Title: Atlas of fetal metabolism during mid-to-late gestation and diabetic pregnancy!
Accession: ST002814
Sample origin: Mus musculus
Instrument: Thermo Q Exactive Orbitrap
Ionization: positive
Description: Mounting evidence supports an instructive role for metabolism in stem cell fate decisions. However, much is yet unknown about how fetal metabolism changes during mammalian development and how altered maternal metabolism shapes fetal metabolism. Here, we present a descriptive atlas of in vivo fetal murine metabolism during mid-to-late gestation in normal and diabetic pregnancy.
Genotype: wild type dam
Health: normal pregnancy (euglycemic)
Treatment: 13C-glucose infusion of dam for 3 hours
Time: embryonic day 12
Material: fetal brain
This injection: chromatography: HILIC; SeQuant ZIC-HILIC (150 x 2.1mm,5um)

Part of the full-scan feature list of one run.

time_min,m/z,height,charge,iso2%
4.75,83.061,3.6e4,-,-
4.81,206.094,6.9e4,-,-
4.81,155.044,5.6e4,-,-
4.81,261.120,5.4e4,-,-
4.81,202.118,4.6e4,-,-
4.81,119.055,2.9e4,-,-
4.86,321.201,2.0e5,1,23
4.86,150.052,1.4e5,-,-
4.86,150.078,1.3e5,-,-
4.86,176.139,1.2e5,-,-
4.86,445.163,1.0e5,-,-
4.86,288.190,8.0e4,-,-
4.86,136.021,7.4e4,-,-
4.86,150.008,7.0e4,-,-
4.86,91.286,3.5e4,-,-
4.86,172.060,2.7e4,-,-
4.86,420.195,2.7e4,-,-
4.91,150.051,1.3e5,-,-
4.91,291.069,1.1e5,-,-
4.91,150.037,1.0e5,-,-
4.91,307.042,6.2e4,-,-
4.91,151.055,6.1e4,-,-
4.91,102.055,5.9e4,-,-
4.91,388.188,5.9e4,-,-
4.91,194.022,4.7e4,-,-
4.91,159.076,4.6e4,-,-
4.91,201.195,3.8e4,-,-
4.91,338.136,3.5e4,-,-
4.96,269.087,2.0e5,-,-
4.96,243.052,1.6e5,-,-
4.96,118.066,1.4e5,-,-
4.96,132.065,1.0e5,-,-
4.96,204.164,6.8e4,-,-
4.96,227.063,5.1e4,-,-
4.96,214.126,4.8e4,-,-
4.96,205.086,4.2e4,-,-
4.96,375.201,4.1e4,-,-
4.96,405.196,3.3e4,-,-
5.01,409.185,2.2e5,1,-
5.01,118.097,1.8e5,-,-
5.01,118.093,1.8e5,-,-
5.01,136.042,1.5e5,-,-
5.01,150.039,9.0e4,-,-
5.01,150.107,7.3e4,-,-
5.01,159.091,6.8e4,-,-
5.01,249.060,4.7e4,-,-
5.01,170.059,4.6e4,-,-
5.01,106.050,4.6e4,-,-
5.01,246.133,2.7e4,-,-
5.06,146.060,1.9e5,-,-
5.06,473.176,8.3e4,-,-
5.06,252.161,3.9e4,-,-
5.06,257.123,3.2e4,-,-
5.06,174.112,2.0e4,-,-
5.12,205.081,1.1e5,-,-
5.12,144.080,1.0e5,-,-
5.12,251.195,9.4e4,-,-
5.12,114.055,8.5e4,-,-
5.12,176.128,8.5e4,-,-
5.12,245.015,8.4e4,-,-
5.12,316.160,5.0e4,-,-
5.12,261.084,4.6e4,-,-
5.12,201.086,4.3e4,-,-
5.12,182.048,3.2e4,-,-
5.12,372.150,3.2e4,-,-
5.12,443.227,2.9e4,-,-
5.12,151.111,2.5e4,-,-
5.12,332.184,2.3e4,-,-
5.12,328.204,2.2e4,-,-
5.12,232.117,2.2e4,-,-
5.17,184.071,1.0e5,-,-
5.17,111.055,6.5e4,-,-
5.17,327.007,4.9e4,-,-
5.17,134.100,3.7e4,-,-
5.17,452.320,3.0e4,-,-
5.17,527.050,2.8e4,-,-
5.17,428.079,2.7e4,-,-
5.17,322.051,2.6e4,-,-
5.17,735.568,2.4e4,-,-
5.17,509.040,2.3e4,-,-
5.17,410.122,2.3e4,-,-
5.17,317.153,2.3e4,-,-
5.17,467.041,2.2e4,-,-
5.17,189.148,1.9e4,-,-
5.17,242.157,1.9e4,-,-
5.22,261.143,2.1e5,1,-
5.22,371.156,1.7e5,1,-
5.22,295.128,1.3e5,1,-
5.22,445.059,1.1e5,-,-
5.22,645.105,8.9e4,1,-
5.22,382.199,7.1e4,-,-
5.22,147.076,6.0e4,-,-
5.22,201.041,4.9e4,-,-
5.22,623.120,4.5e4,-,-
5.22,634.165,4.4e4,-,-
5.22,431.063,4.1e4,-,-
5.22,382.091,4.0e4,-,-
5.22,201.020,3.9e4,-,-
5.22,501.054,3.8e4,-,-
5.22,483.117,3.6e4,-,-
